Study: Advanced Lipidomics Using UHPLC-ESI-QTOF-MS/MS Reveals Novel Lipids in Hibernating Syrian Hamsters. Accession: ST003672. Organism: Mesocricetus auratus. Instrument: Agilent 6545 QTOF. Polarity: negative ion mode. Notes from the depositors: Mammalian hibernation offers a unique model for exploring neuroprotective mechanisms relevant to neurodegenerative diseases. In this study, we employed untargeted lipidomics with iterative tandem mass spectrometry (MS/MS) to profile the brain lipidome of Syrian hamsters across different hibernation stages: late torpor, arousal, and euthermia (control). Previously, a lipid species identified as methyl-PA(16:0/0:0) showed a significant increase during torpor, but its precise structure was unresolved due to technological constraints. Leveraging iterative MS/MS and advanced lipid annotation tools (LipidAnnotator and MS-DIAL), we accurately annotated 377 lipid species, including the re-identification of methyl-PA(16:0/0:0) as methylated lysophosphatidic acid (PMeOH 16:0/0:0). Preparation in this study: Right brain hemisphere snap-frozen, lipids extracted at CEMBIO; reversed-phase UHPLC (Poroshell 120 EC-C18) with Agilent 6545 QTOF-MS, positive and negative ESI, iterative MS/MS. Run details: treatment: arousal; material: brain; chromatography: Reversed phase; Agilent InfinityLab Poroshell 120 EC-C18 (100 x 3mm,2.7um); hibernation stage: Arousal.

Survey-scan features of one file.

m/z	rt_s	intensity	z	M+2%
537.029	800	1.0e3	-	-
786.707	800	9.8e2	1	-
242.219	800	8.5e2	-	-
535.545	800	3.4e3	1	-
813.729	800	1.6e3	1	-
750.732	800	7.5e2	-	-
701.033	801	7.5e2	-	-
1106.917	801	7.3e2	1	-
778.727	801	9.2e2	-	-
888.801	802	1.7e3	1	-
1064.908	802	1.5e3	1	44
605.023	802	1.5e3	-	-
904.843	803	1.7e3	1	-
455.026	803	9.3e2	-	-
199.005	803	9.0e2	-	-
180.015	803	8.3e2	-	-
567.000	803	7.2e2	-	-
416.988	804	7.2e2	-	-
789.627	806	1.1e3	-	-
776.965	806	8.2e2	-	-
305.056	806	1.2e3	-	-
785.011	807	7.7e2	-	-
223.082	807	7.3e2	-	-
413.038	808	1.4e3	-	-
892.832	808	1.4e3	1	-
373.201	808	8.9e2	-	-
341.199	809	9.5e2	-	-
767.676	809	7.4e2	1	-
503.205	809	8.0e2	-	-
858.951	810	8.0e2	-	-
221.153	811	7.9e2	-	-
780.743	811	2.8e3	1	-
753.565	811	1.6e3	-	-
825.773	811	1.3e3	-	-
101.060	811	1.0e3	-	-
783.720	812	8.0e2	-	-
194.081	812	7.6e2	-	-
751.567	813	2.5e3	1	-
824.770	813	1.8e3	-	-
446.963	813	7.9e2	-	-
792.744	813	1.4e3	1	-
470.300	813	1.0e3	-	-
430.015	813	7.7e2	-	-
317.019	814	9.4e2	-	-
776.962	814	8.9e2	-	-
551.024	814	3.7e3	-	-
427.017	814	2.7e3	-	-
1090.922	814	1.1e3	1	57
549.560	815	2.1e3	1	-
619.032	815	1.1e3	-	-
446.968	815	7.9e2	-	-
327.180	816	1.0e3	-	-
731.008	816	7.4e2	-	-
872.949	817	7.3e2	-	-
905.827	818	2.4e3	1	-
137.024	818	7.4e2	-	-
853.000	818	9.4e2	-	-
1018.793	818	1.1e3	1	-
1015.817	819	3.3e3	1	24
989.801	819	1.0e3	1	-
992.776	819	8.2e2	-	-
381.232	819	8.1e2	-	-
501.241	820	1.1e3	-	-
801.009	820	7.2e2	-	-
786.991	821	8.2e2	-	-
795.763	823	2.3e3	1	-
890.817	824	3.2e3	1	22
797.734	824	9.3e2	1	-
288.994	824	8.5e2	-	-
841.760	824	7.7e2	-	-
794.759	825	4.1e3	-	-
1053.884	825	1.5e3	1	43
591.021	825	7.6e2	-	-
838.785	826	2.2e3	1	23
120.923	827	8.5e2	-	-
806.759	827	7.4e2	1	-
932.876	828	1.2e3	1	-
870.967	828	7.2e2	-	-
563.576	829	1.4e3	1	-
241.216	831	3.1e3	1	-
327.182	831	1.3e3	-	-
341.198	831	1.1e3	-	-
920.863	832	1.4e3	1	-
936.858	832	8.3e2	1	-
892.833	833	1.1e3	1	-
381.230	833	8.9e2	-	-
446.964	833	9.2e2	-	-
373.201	833	7.9e2	-	-
482.297	834	1.0e3	-	-
940.954	834	9.2e2	-	-
495.440	835	7.2e2	-	-
551.025	835	3.6e3	-	-
567.004	835	8.5e2	-	-
263.011	836	9.8e2	-	-
225.993	836	7.3e2	-	-
340.329	836	9.0e2	-	-
255.197	836	7.8e2	-	-
180.015	837	8.8e2	-	-
808.775	838	1.9e3	1	-
746.975	838	8.5e2	-	-
577.591	839	8.3e2	-	-
551.008	839	2.9e3	-	-
820.775	840	1.1e3	1	-
890.816	840	8.7e2	1	-
852.801	840	7.9e2	-	-
828.980	840	8.5e2	-	-
858.949	841	8.1e2	-	-
580.996	841	7.8e2	-	-
305.056	841	9.3e2	-	-
700.480	841	7.4e2	-	-
353.202	842	1.5e3	-	-
331.035	842	8.8e2	-	-
426.365	844	8.2e2	-	-
868.993	845	7.6e2	-	-
552.029	845	7.4e2	-	-
933.859	845	1.5e3	1	-
430.015	846	8.7e2	-	-
470.299	846	7.3e2	-	-
199.005	846	8.6e2	-	-
950.875	847	9.4e2	1	-
906.848	847	8.5e2	1	-
227.200	848	2.7e3	-	-
118.040	848	7.8e2	-	-
449.327	849	4.7e3	-	-
591.022	849	8.2e2	-	-
239.127	849	7.5e2	-	-
237.080	850	1.0e3	-	-
699.477	851	1.1e3	-	-
396.391	851	9.1e2	-	-
461.334	851	7.8e2	-	-
842.962	852	7.6e2	-	-
918.848	852	9.4e2	1	-
297.242	853	2.4e3	-	-
822.790	854	2.3e3	1	-
362.980	855	1.6e3	-	-
127.075	855	7.4e2	-	-
552.032	856	8.1e2	-	-
595.022	856	7.8e2	-	-
458.977	857	7.6e2	-	-
648.029	858	8.0e2	-	-
571.192	858	7.4e2	-	-
482.297	858	9.5e2	-	-
441.032	859	4.4e3	-	-
381.232	860	8.1e2	-	-
221.153	861	8.9e2	-	-
676.995	861	7.6e2	-	-
132.922	861	2.8e3	-	-
403.263	861	1.6e3	-	-
948.895	862	9.7e2	1	-
920.864	863	1.2e3	1	-
964.890	863	1.1e3	-	-
965.894	864	7.6e2	-	-
185.117	867	7.6e2	-	-
836.806	869	8.8e2	1	-
771.016	870	1.9e3	-	-
199.097	870	9.6e2	-	-
181.991	870	7.4e2	-	-
265.146	870	3.5e3	-	-
139.005	871	8.3e2	-	-
605.022	871	1.5e3	-	-
483.306	872	8.3e2	-	-
338.238	873	1.0e3	-	-
790.945	873	7.5e2	-	-
801.010	874	7.2e2	-	-
345.014	875	2.7e3	-	-
687.023	876	1.1e3	-	-
446.962	876	8.2e2	-	-
591.023	877	9.1e2	-	-
479.482	877	7.5e2	-	-
225.993	878	8.2e2	-	-
567.002	879	8.5e2	-	-
858.948	879	7.3e2	-	-
297.151	880	4.9e3	-	-
481.025	880	1.0e3	-	-
934.879	880	9.8e2	-	-
734.963	881	8.4e2	-	-
119.946	882	1.1e3	-	-
120.923	882	7.5e2	-	-
326.186	884	4.3e3	-	-
778.591	884	1.0e3	-	-
695.545	884	7.8e2	-	-
171.101	885	1.9e3	-	-
393.170	885	1.7e3	-	-
729.026	885	1.7e3	-	-
404.969	885	8.5e2	-	-
169.086	885	8.0e2	-	-
483.305	886	8.5e2	-	-
471.032	886	7.9e2	-	-
552.030	888	7.7e2	-	-
185.117	888	7.3e2	-	-
853.000	889	8.0e2	-	-
299.257	889	1.3e3	-	-
446.963	889	9.1e2	-	-
117.018	891	7.6e2	-	-
936.998	892	7.2e2	-	-
407.186	892	1.8e3	-	-
850.822	893	8.1e2	-	-
341.198	893	1.2e3	-	-
298.245	893	7.3e2	-	-
818.953	893	7.3e2	-	-
